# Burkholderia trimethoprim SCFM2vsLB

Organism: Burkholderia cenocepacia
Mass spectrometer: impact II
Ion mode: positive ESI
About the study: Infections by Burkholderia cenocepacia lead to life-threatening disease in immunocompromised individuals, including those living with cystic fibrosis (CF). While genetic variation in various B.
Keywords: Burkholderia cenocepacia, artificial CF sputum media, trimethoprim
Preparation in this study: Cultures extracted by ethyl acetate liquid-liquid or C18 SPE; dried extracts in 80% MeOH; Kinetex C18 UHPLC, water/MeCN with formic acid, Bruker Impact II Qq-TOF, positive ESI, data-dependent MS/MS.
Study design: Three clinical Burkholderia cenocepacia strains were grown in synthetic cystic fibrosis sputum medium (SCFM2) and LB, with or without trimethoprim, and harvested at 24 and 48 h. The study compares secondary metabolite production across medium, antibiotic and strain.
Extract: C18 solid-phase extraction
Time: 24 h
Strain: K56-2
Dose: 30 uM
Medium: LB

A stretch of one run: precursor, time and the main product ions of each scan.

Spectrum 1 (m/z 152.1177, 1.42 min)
152.118/100
135.091/12
67.054/3

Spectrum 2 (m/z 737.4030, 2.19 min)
737.405/100
465.231/15
377.130/3
334.208/17
316.197/3
247.177/17
244.093/3
229.164/3
219.063/3
131.082/9
86.059/10

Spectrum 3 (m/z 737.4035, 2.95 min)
737.402/100
507.771/5
465.230/15
359.118/3
334.208/18
314.172/6
273.181/2
247.176/15
244.094/3
229.164/3
219.060/3
217.118/5
131.081/11
86.060/10

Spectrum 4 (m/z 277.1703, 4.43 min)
212.103/27
195.077/11
183.150/14
125.071/16
115.086/4
86.096/100

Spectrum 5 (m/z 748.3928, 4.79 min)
741.394/100
530.299/15
512.290/15
484.294/14
440.251/44
365.219/13
337.225/10
263.140/6
244.129/15
229.155/62
212.103/36
183.149/8
155.082/5
70.065/11

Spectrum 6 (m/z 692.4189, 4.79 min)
692.420/100
420.247/12
289.225/11
253.094/8
229.155/5
225.099/9
211.144/5
202.192/18
183.149/6
156.077/5
131.081/6
86.060/10

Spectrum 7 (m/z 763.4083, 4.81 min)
439.293/100
326.209/12
324.229/23
229.155/11
212.148/6
211.144/54
183.150/16
86.096/9

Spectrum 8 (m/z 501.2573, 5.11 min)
501.259/4
337.225/5
261.125/4
230.114/100
213.088/9
183.149/8
155.082/11
133.061/5
120.081/4
86.097/3
70.065/36

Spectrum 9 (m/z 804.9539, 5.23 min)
638.351/4
530.298/91
399.203/3
376.224/7
308.197/4
302.151/10
230.158/14
229.155/100
155.082/14
70.065/4

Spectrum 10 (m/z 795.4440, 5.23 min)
530.299/68
399.203/3
376.225/7
302.151/9
229.155/100
155.082/12

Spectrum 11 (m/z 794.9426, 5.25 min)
530.299/68
399.203/3
376.224/7
302.151/9
230.158/12
229.155/100
155.082/12
127.087/4

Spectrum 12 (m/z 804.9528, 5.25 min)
638.352/3
530.299/88
376.224/7
308.198/5
302.151/9
230.158/12
229.155/100
155.082/15
70.066/4

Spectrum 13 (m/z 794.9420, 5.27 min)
530.298/72
399.203/3
376.224/6
302.151/10
230.158/12
229.155/100
155.082/12

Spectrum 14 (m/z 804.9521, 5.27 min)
638.353/3
530.298/88
399.203/3
376.225/7
308.198/4
302.151/8
229.155/100
155.082/14

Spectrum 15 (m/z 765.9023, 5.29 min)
594.326/9
530.298/100
399.203/4
376.224/7
365.220/11
337.225/9
302.150/9
230.159/11
229.155/100
155.082/17
127.087/5
70.065/4

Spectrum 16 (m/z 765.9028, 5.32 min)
594.326/10
530.299/100
399.204/3
376.224/6
365.220/11
337.224/9
302.151/9
230.158/11
229.155/97
155.082/15
127.087/5
120.081/4

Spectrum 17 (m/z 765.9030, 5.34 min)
594.327/9
530.298/100
399.204/3
376.224/7
365.219/11
337.224/8
302.151/10
230.158/12
229.155/97
155.082/16
127.087/5
120.081/3
70.065/4

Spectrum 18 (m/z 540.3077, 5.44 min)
538.360/9
316.187/14
229.155/27
215.140/100
200.140/28
120.082/5
70.065/37

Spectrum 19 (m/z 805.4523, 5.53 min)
530.299/81
376.224/6
308.199/5
302.151/9
274.156/4
230.158/13
229.155/100
215.139/3
155.082/14

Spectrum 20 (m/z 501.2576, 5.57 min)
501.258/4
337.224/4
261.124/4
252.135/4
245.129/3
233.129/5
230.114/100
217.134/3
213.088/9
183.150/7
155.082/10
120.081/4
70.065/31

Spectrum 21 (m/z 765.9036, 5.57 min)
594.326/8
530.298/81
399.204/4
376.224/6
365.219/10
337.225/8
302.151/8
244.166/4
230.159/12
229.155/100
155.081/15
127.087/4
70.065/5

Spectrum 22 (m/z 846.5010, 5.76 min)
440.252/8
275.197/100
149.092/5
131.082/11

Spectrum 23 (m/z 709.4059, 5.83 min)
709.407/30
700.401/5
638.352/5
566.331/46
545.295/5
538.335/6
453.246/16
340.162/6
332.195/6
316.187/12
230.114/5
215.139/100
101.071/5
70.065/10

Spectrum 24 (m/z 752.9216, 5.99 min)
752.923/23
653.363/21
453.247/6
395.267/11
360.193/100
340.163/9
316.188/5
296.198/38
263.139/14
226.119/7
215.139/40
197.129/15
169.134/6
70.065/6

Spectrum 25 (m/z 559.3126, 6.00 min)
559.311/40
360.193/100
263.140/67
229.155/5
203.103/8
183.151/6
169.098/5
126.056/4
116.071/25
70.065/24

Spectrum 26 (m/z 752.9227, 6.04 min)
752.922/23
653.364/24
453.247/8
395.266/13
360.193/100
340.163/11
316.188/7
296.198/33
263.140/14
226.119/8
215.140/45
197.129/12
169.134/5
70.065/6

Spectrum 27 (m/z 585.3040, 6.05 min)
473.278/8
337.226/7
245.132/7
244.131/17
230.115/100
211.145/13
183.150/18
155.082/7
141.103/4
133.060/4
70.065/37

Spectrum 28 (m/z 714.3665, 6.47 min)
714.367/26
712.420/6
365.219/4
337.224/4
244.130/100
229.154/8
183.150/6
147.077/15
70.065/13

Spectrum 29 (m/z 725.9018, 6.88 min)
725.903/30
624.373/28
583.328/7
395.267/4
342.182/4
245.114/100
229.155/11
213.122/5
197.129/5
169.134/5
70.065/12

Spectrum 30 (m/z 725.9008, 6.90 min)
725.903/28
624.374/28
455.268/6
355.163/7
296.199/7
245.114/100
229.156/11
197.128/5
70.065/17
